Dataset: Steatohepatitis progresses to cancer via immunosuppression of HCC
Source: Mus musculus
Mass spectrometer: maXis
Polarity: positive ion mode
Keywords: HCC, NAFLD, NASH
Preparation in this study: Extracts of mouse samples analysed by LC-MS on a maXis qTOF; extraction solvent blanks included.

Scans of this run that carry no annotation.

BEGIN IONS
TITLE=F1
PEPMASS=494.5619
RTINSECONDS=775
494.566 100
459.409 3
454.349 4
373.235 4
280.305 3
END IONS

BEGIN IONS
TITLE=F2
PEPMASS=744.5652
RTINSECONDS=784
744.567 69
742.537 8
606.573 8
605.532 18
604.534 27
603.533 90
602.581 6
602.514 6
601.512 11
600.522 7
599.496 5
440.338 6
339.293 9
245.226 5
185.085 9
184.166 5
184.074 100
125.001 7
END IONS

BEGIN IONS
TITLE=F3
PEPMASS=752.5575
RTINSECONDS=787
752.548 82
750.536 41
612.539 20
611.541 42
609.518 13
484.284 13
393.295 10
390.273 28
389.310 19
364.257 15
362.282 16
361.272 100
267.296 10
204.179 10
203.180 10
184.076 59
161.090 12
129.054 10
END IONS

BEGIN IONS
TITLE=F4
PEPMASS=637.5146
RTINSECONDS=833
637.520 100
635.545 4
620.555 4
603.592 5
590.517 3
575.482 3
543.403 4
500.904 4
348.293 3
339.289 5
331.278 9
330.255 22
316.274 4
308.269 4
307.266 5
291.266 4
274.190 4
81.071 4
END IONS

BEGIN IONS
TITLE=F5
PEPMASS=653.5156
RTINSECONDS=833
653.507 100
651.562 5
651.481 4
650.467 6
620.586 4
592.584 4
347.231 5
345.236 4
310.267 6
275.159 5
265.259 7
248.174 6
247.169 17
205.194 5
194.119 5
189.123 5
176.117 5
137.059 5
END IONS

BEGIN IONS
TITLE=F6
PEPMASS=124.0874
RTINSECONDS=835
124.086 100
83.060 7
END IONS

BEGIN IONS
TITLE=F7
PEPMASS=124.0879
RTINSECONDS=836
124.088 100
124.061 5
124.038 27
123.968 7
END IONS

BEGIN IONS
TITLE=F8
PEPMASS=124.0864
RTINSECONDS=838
124.087 100
124.036 14
123.967 17
123.096 37
END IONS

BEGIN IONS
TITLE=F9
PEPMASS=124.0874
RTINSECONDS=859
124.086 100
83.060 12
END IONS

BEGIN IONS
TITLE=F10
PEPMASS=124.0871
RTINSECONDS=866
124.088 100
123.963 6
123.093 22
END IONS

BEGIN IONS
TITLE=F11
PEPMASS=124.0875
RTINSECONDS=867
124.089 100
124.053 11
123.967 19
END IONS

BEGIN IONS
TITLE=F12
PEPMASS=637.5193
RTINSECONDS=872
637.520 100
635.560 5
635.423 5
634.579 3
539.433 3
399.380 3
362.245 5
331.258 7
330.256 15
327.218 3
326.261 3
325.869 4
321.315 6
307.263 4
273.178 3
219.134 3
185.133 4
97.105 3
END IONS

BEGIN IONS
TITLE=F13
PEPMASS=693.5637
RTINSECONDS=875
693.568 100
691.591 8
691.514 2
690.570 11
689.577 2
666.552 2
626.607 1
571.203 2
552.519 1
551.497 4
379.283 3
353.267 4
311.262 1
275.163 1
201.148 1
183.015 2
164.007 1
115.037 1
END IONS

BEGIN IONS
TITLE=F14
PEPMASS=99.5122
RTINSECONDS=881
98.007 22
97.058 12
97.009 100
89.004 21
88.005 25
79.996 5
79.000 6
END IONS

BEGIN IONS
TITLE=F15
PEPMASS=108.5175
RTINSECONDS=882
106.012 8
99.945 8
98.951 5
98.014 67
97.997 12
97.950 7
96.010 39
95.013 12
89.998 7
88.951 5
88.004 13
87.004 100
86.941 3
85.004 7
77.997 14
74.996 9
END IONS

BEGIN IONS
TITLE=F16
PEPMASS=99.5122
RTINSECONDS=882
98.005 9
97.009 100
96.010 16
92.948 5
90.949 4
90.004 8
89.001 5
88.004 29
87.003 20
82.995 5
79.982 5
74.935 4
END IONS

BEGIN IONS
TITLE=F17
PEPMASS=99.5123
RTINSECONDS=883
98.008 8
97.028 29
97.010 100
96.009 48
92.950 9
92.000 9
88.026 22
88.003 57
87.004 63
78.999 15
74.935 12
END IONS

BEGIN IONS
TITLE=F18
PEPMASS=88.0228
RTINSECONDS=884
86.003 85
77.998 100
END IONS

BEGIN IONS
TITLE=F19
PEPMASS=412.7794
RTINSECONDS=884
412.778 69
391.754 12
371.268 7
365.241 7
361.205 8
359.253 11
357.239 10
355.215 26
343.195 9
341.232 7
339.220 33
339.166 6
338.211 15
337.206 100
319.192 25
163.017 10
125.001 19
86.095 15
END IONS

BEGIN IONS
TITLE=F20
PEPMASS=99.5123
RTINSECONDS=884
98.005 22
97.092 6
97.029 15
97.008 84
96.012 48
95.991 15
90.946 23
89.962 12
89.003 23
88.022 71
88.007 16
87.004 100
83.000 23
79.017 16
END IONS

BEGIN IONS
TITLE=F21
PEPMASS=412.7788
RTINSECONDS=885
412.781 52
391.763 11
371.252 11
359.248 13
357.234 15
355.214 11
347.231 9
343.199 15
339.223 49
338.210 10
337.206 100
319.194 33
184.074 7
163.017 16
162.945 9
154.941 8
124.999 10
86.094 15
END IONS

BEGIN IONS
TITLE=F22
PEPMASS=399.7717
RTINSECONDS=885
399.770 11
387.759 9
361.291 7
361.208 6
358.235 7
357.232 16
351.876 8
341.225 7
340.226 21
339.223 100
332.219 19
331.215 15
330.911 7
321.211 18
313.204 11
245.152 8
163.022 6
86.093 16
END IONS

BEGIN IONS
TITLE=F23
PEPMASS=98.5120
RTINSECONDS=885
97.008 33
96.008 100
90.948 23
88.022 16
88.003 31
87.003 58
86.005 14
78.001 23
77.000 16
END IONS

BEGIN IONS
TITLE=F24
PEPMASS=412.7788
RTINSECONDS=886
412.780 48
371.259 15
365.244 9
361.222 10
360.254 9
359.246 17
357.227 9
355.217 20
343.193 14
341.239 19
340.230 11
339.224 17
338.211 17
337.205 100
319.197 27
181.028 9
163.016 9
86.094 16
END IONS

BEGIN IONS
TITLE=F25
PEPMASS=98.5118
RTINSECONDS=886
97.009 18
96.009 100
95.011 19
90.948 11
89.007 10
88.023 8
87.003 90
86.013 10
82.994 8
79.015 16
77.994 8
END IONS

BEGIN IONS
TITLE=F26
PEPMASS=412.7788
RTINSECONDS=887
412.777 29
410.762 12
392.277 15
391.765 18
381.245 12
380.277 11
366.238 11
357.233 24
355.211 23
347.199 11
341.233 11
339.219 32
338.213 15
337.209 100
319.196 24
184.073 20
124.999 18
86.098 15
END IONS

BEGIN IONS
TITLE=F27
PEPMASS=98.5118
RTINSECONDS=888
97.011 6
96.009 95
95.030 3
95.012 8
91.006 4
90.012 7
87.048 3
87.003 100
86.952 3
86.007 9
77.998 14
END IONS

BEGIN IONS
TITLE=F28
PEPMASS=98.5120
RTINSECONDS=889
97.012 5
96.008 54
95.010 3
90.947 6
87.003 100
86.089 1
86.006 9
82.992 3
END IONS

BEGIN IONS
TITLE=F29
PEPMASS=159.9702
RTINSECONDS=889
159.968 100
155.019 14
150.966 10
146.960 26
145.013 14
141.961 64
136.961 14
135.945 37
129.961 14
128.951 34
124.966 11
124.037 16
118.942 20
117.985 20
117.935 11
113.964 18
100.991 14
97.969 37
END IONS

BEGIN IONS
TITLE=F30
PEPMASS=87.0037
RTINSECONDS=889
87.004 43
84.014 100
77.005 46
75.008 42
END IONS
